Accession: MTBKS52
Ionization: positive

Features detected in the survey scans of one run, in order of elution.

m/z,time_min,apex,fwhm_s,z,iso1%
106.068,9.12,1.1e1,5,-,-
112.515,9.13,9.1e0,3,-,-
139.020,9.13,8.1e0,4,-,-
261.022,9.13,7.1e0,4,-,-
419.221,9.14,2.9e1,3,-,-
171.992,9.14,1.4e1,11,-,-
243.888,9.16,8.1e0,5,-,-
171.985,9.17,1.1e1,5,-,-
165.983,9.17,8.1e0,4,-,-
100.014,9.18,1.1e1,3,-,-
185.990,9.20,8.0e0,4,-,-
139.986,9.22,3.0e1,17,-,-
112.959,9.22,1.8e1,8,-,-
137.962,9.23,8.1e0,3,-,-
144.983,9.23,8.1e0,4,-,-
153.981,9.24,8.9e0,4,-,-
157.999,9.25,1.6e1,3,-,-
112.516,9.25,1.2e1,3,-,-
114.973,9.25,1.0e1,4,-,-
101.071,9.25,9.1e0,6,-,-
140.996,9.26,1.2e1,5,-,-
113.018,9.29,1.2e1,3,-,-
184.984,9.29,1.9e1,8,-,-
165.990,9.30,7.5e0,7,-,-
112.963,9.32,1.5e1,3,-,-
236.942,9.35,8.1e0,5,-,-
110.520,9.37,9.1e0,12,-,-
100.509,9.38,2.6e1,30,-,-
182.976,9.38,1.7e1,5,-,-
154.986,9.40,2.3e1,5,-,-
157.998,9.40,1.5e1,6,-,-
114.968,9.40,1.5e1,14,-,-
169.975,9.40,1.8e1,4,-,-
182.983,9.42,2.1e1,5,-,-
126.956,9.43,7.1e0,4,-,-
184.981,9.44,1.9e1,6,-,-
100.007,9.45,8.1e0,3,-,-
117.963,9.45,9.1e0,5,-,-
139.989,9.46,2.4e1,6,-,-
115.966,9.48,3.2e1,20,-,-
142.994,9.48,7.1e0,4,-,-
182.974,9.49,2.0e1,4,-,-
241.888,9.50,2.1e1,6,-,-
171.992,9.51,1.2e1,4,-,-
154.996,9.52,2.4e1,3,-,-
143.961,9.52,2.2e1,22,-,-
236.940,9.52,8.1e0,5,-,-
113.017,9.56,1.1e1,4,-,-
330.260,9.56,1.1e1,6,-,-
101.009,9.56,7.1e0,6,-,-
275.206,9.57,7.1e0,5,-,-
111.983,9.58,2.4e1,10,-,-
184.989,9.58,2.0e1,7,-,-
102.089,9.58,1.5e1,2,-,-
100.010,9.58,8.1e0,9,-,-
100.507,9.59,2.7e1,18,-,-
137.984,9.60,7.1e0,6,-,-
113.012,9.61,1.5e1,12,-,-
154.987,9.61,1.9e1,3,-,-
184.985,9.61,1.8e1,6,-,-
142.969,9.62,1.1e1,7,-,-
112.958,9.64,1.6e1,3,-,-
102.014,9.64,1.0e1,4,-,-
186.957,9.66,4.9e1,41,-,-
158.004,9.67,1.3e1,11,-,-
102.093,9.67,9.1e0,3,-,-
165.983,9.68,8.1e0,4,-,-
115.966,9.69,2.2e1,11,-,-
114.970,9.70,1.2e1,5,-,-
110.015,9.72,2.9e1,8,-,-
156.962,9.72,1.0e1,5,-,-
111.980,9.74,2.1e1,9,-,-
114.965,9.75,1.6e1,3,-,-
100.012,9.75,8.1e0,8,-,-
128.952,9.76,4.7e1,40,-,-
169.978,9.77,2.0e1,4,-,-
223.987,9.77,7.1e0,4,-,-
199.984,9.77,7.1e0,5,-,-
111.519,9.78,2.3e1,14,-,-
145.926,9.78,1.1e1,5,-,-
154.989,9.78,2.4e1,7,-,-
159.964,9.78,1.8e1,4,-,-
169.973,9.80,1.1e1,4,-,-
213.883,9.80,7.1e0,5,-,-
111.522,9.83,2.8e1,4,-,-
139.988,9.84,2.9e1,27,-,-
184.987,9.85,1.9e1,3,-,-
182.982,9.86,2.4e1,7,-,-
171.993,9.86,1.2e1,5,-,-
183.080,9.87,3.4e1,5,-,-
158.004,9.87,1.4e1,6,-,-
101.070,9.87,9.8e0,6,-,-
130.967,9.89,4.9e1,26,-,-
100.508,9.90,3.2e1,11,-,-
143.960,9.91,2.2e1,16,-,-
169.975,9.93,1.1e1,5,-,-
184.978,9.94,1.8e1,4,-,-
113.014,9.94,1.1e1,6,-,-
186.959,9.94,5.4e1,7,-,-
101.509,9.94,9.1e0,5,-,-
100.013,9.95,7.9e0,6,-,-
165.982,9.96,9.1e0,5,-,-
101.070,9.97,1.1e1,7,-,-
112.516,9.97,1.1e1,15,-,-
117.962,9.97,1.0e1,7,-,-
140.992,9.99,1.5e1,3,-,-
113.966,10.00,6.3e1,7,-,-
130.009,10.00,1.0e1,13,-,-
110.019,10.04,3.3e1,4,-,-
165.989,10.05,8.1e0,4,-,-
236.938,10.05,7.1e0,4,-,-
415.210,10.05,3.6e1,5,-,-
171.154,10.05,7.1e0,3,-,-
171.990,10.06,1.0e1,3,-,-
139.989,10.07,3.1e1,3,-,-
460.263,10.08,3.7e1,6,1,35
140.993,10.10,1.5e1,5,-,-
169.979,10.10,1.3e1,6,-,-
101.070,10.10,8.1e0,3,-,-
111.982,10.11,2.2e1,6,-,-
416.219,10.11,7.1e0,2,-,-
113.016,10.13,1.4e1,4,-,-
112.955,10.13,1.4e1,5,-,-
100.508,10.14,3.1e1,14,-,-
145.940,10.14,1.2e1,5,-,-
149.953,10.14,9.1e0,5,-,-
127.972,10.15,7.1e0,4,-,-
110.516,10.16,9.0e0,3,-,-
117.963,10.16,8.1e0,6,-,-
141.957,10.18,5.6e1,10,-,-
130.964,10.18,3.5e1,3,-,-
101.006,10.19,8.2e0,3,-,-
139.986,10.20,3.1e1,9,-,-
111.978,10.20,2.1e1,7,-,-
158.003,10.20,1.4e1,3,-,-
111.518,10.21,2.9e1,13,-,-
153.982,10.22,1.0e1,7,-,-
143.959,10.22,2.0e1,9,-,-
115.963,10.23,3.0e1,11,-,-
182.981,10.23,2.4e1,6,-,-
110.014,10.24,3.5e1,8,-,-
201.005,10.26,8.7e0,6,-,-
110.017,10.27,3.9e1,68,-,-
346.295,10.27,3.6e1,5,-,-
139.990,10.27,3.2e1,11,-,-
102.092,10.27,1.4e1,3,-,-
101.068,10.27,9.1e0,9,-,-
113.966,10.27,5.1e1,4,-,-
100.014,10.27,9.1e0,5,-,-
360.303,10.28,3.1e1,5,-,-
158.003,10.28,1.9e1,4,-,-
731.306,10.29,2.9e1,4,-,-
659.355,10.31,5.7e1,6,-,-
262.221,10.31,9.1e0,5,-,-
126.960,10.31,7.1e0,6,-,-
659.366,10.32,5.4e1,4,-,-
186.958,10.32,4.5e1,14,-,-
366.147,10.32,3.1e1,5,-,-
102.130,10.32,7.1e0,5,-,-
367.145,10.33,4.6e1,7,2,40
699.339,10.33,4.8e1,4,-,-
139.984,10.33,2.8e1,3,-,-
498.316,10.33,2.3e1,5,-,-
143.963,10.34,2.0e1,6,-,-
497.306,10.35,5.0e1,4,-,-
184.984,10.35,2.5e1,5,-,-
130.006,10.35,9.1e0,13,-,-
158.002,10.36,1.5e1,3,-,-
145.952,10.36,1.4e1,7,-,-
101.009,10.36,9.1e0,3,-,-
474.242,10.36,8.1e0,6,-,-
154.996,10.37,2.1e1,4,-,-
113.963,10.38,5.9e1,11,-,-
381.259,10.38,2.5e1,7,-,-
404.332,10.38,2.2e1,8,-,-
171.991,10.38,1.2e1,3,-,-
111.984,10.39,2.1e1,3,-,-
282.909,10.39,7.1e0,5,-,-
141.959,10.40,6.3e1,18,-,-
143.956,10.41,1.9e1,6,-,-
223.986,10.41,8.1e0,5,-,-
113.012,10.42,1.3e1,5,-,-
110.522,10.42,8.1e0,4,-,-
154.991,10.43,1.7e1,3,-,-
112.963,10.44,1.7e1,9,-,-
186.956,10.44,4.3e1,4,-,-
158.005,10.44,1.5e1,6,-,-
147.960,10.47,8.1e0,5,-,-
157.996,10.48,1.4e1,7,-,-
117.956,10.48,1.1e1,3,-,-
111.520,10.49,2.3e1,6,-,-
617.233,10.49,1.3e1,3,1,31
412.209,10.49,1.0e1,3,-,-
111.978,10.49,1.7e1,6,-,-
493.277,10.49,1.1e1,3,-,-
243.875,10.50,9.5e0,5,-,-
102.009,10.50,7.1e0,6,-,-
186.957,10.52,4.6e1,5,-,-
130.967,10.52,4.3e1,22,-,-
110.018,10.52,3.7e1,38,-,-
